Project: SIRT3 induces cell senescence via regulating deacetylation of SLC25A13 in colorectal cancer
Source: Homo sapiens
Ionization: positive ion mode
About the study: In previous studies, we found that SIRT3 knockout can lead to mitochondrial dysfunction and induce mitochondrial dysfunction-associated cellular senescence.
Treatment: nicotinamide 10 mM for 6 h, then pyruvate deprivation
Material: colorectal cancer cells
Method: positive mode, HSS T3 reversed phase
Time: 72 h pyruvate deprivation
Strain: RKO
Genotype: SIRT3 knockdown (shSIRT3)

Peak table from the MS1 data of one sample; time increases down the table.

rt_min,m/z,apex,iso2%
13.20,362.2667,1.6e6,-
13.20,380.3283,1.1e6,-
13.20,306.2773,1.1e6,-
13.20,287.2351,9.0e5,-
13.20,376.2458,7.7e5,-
13.20,538.5164,5.8e5,-
13.20,725.4877,5.5e5,-
13.20,796.5181,5.4e5,-
13.20,697.5208,5.3e5,-
13.21,102.1277,3.4e6,-
13.21,518.3188,3.2e6,-
13.21,740.5513,2.3e6,-
13.21,766.5675,2.1e6,-
13.21,830.5616,1.2e6,-
13.21,86.9508,1.1e6,-
13.21,750.4988,1.0e6,-
13.21,802.5298,1.0e6,-
13.21,367.3739,8.0e5,-
13.21,742.5658,6.2e5,-
13.21,738.5352,5.8e5,-
13.21,777.5184,5.7e5,-
13.21,698.4694,5.6e5,-
13.21,530.3193,5.1e5,-
13.21,811.5891,5.1e5,-
13.21,815.5692,4.4e5,-
13.21,714.5358,4.0e5,-
13.21,560.4973,3.6e5,-
13.23,781.5502,4.6e6,-
13.23,146.9795,3.9e6,-
13.23,778.5314,3.4e6,-
13.23,725.5528,1.7e6,-
13.23,729.5198,1.6e6,-
13.23,805.5504,8.9e5,-
13.23,603.3790,7.3e5,-
13.23,83.8362,5.5e5,-
13.23,768.4898,5.4e5,-
13.23,854.5618,5.0e5,-
13.23,89.8413,4.9e5,-
13.23,339.3636,4.8e5,-
13.23,87.0622,4.8e5,-
13.23,742.4730,4.7e5,-
13.23,800.5131,4.3e5,-
13.23,796.5760,4.2e5,-
13.23,712.5195,3.7e5,-
13.24,105.0422,4.0e6,-
13.24,338.3122,1.5e6,-
13.24,96.8410,1.2e6,-
13.24,828.5459,9.1e5,-
13.24,657.1746,7.2e5,-
13.24,312.2512,6.4e5,-
13.24,86.9492,6.0e5,-
13.24,856.5764,4.8e5,-
13.24,281.0825,4.7e5,-
13.24,816.5817,4.3e5,-
13.24,91.0543,4.2e5,-
13.24,124.0912,3.9e5,-
13.24,788.5498,3.9e5,-
13.26,331.2614,3.4e6,-
13.26,319.2975,2.6e6,-
13.26,142.0968,1.5e6,-
13.26,390.3111,1.4e6,44
13.26,675.6722,1.4e6,-
13.26,412.2927,1.2e6,-
13.26,255.2303,1.0e6,-
13.26,724.4841,1.0e6,-
13.26,741.5546,1.0e6,-
13.26,723.5354,7.5e5,-
13.26,338.1341,5.3e5,-
13.26,198.1842,4.7e5,-
13.26,465.1455,4.4e5,-
13.26,850.5484,4.2e5,-
13.26,305.1554,3.9e5,-
13.27,421.1079,1.3e6,-
13.27,303.3028,1.0e6,-
13.27,84.5841,9.8e5,-
13.27,226.2153,5.7e5,-
13.27,707.4880,5.3e5,-
13.27,379.3658,5.2e5,-
13.27,746.5044,4.5e5,-
13.29,321.3133,5.3e6,-
13.29,316.2286,4.4e6,-
13.29,242.2463,2.7e6,-
13.29,338.1388,9.0e5,-
13.29,240.2307,8.0e5,-
13.29,663.4616,7.5e5,-
13.29,261.1294,7.5e5,-
13.29,268.2619,5.7e5,-
13.29,296.2932,4.9e5,-
13.29,283.2730,4.6e5,-
13.29,212.1997,4.0e5,-
13.29,783.0631,3.8e5,-
13.29,184.1687,3.6e5,-
13.30,366.3709,2.9e6,-
13.30,575.4096,2.0e6,-
13.30,619.4350,1.3e6,-
13.30,90.9767,1.1e6,-
13.30,254.2462,1.0e6,-
13.30,449.3574,4.7e5,-
13.30,399.3234,4.4e5,-
13.32,228.1945,5.0e5,-
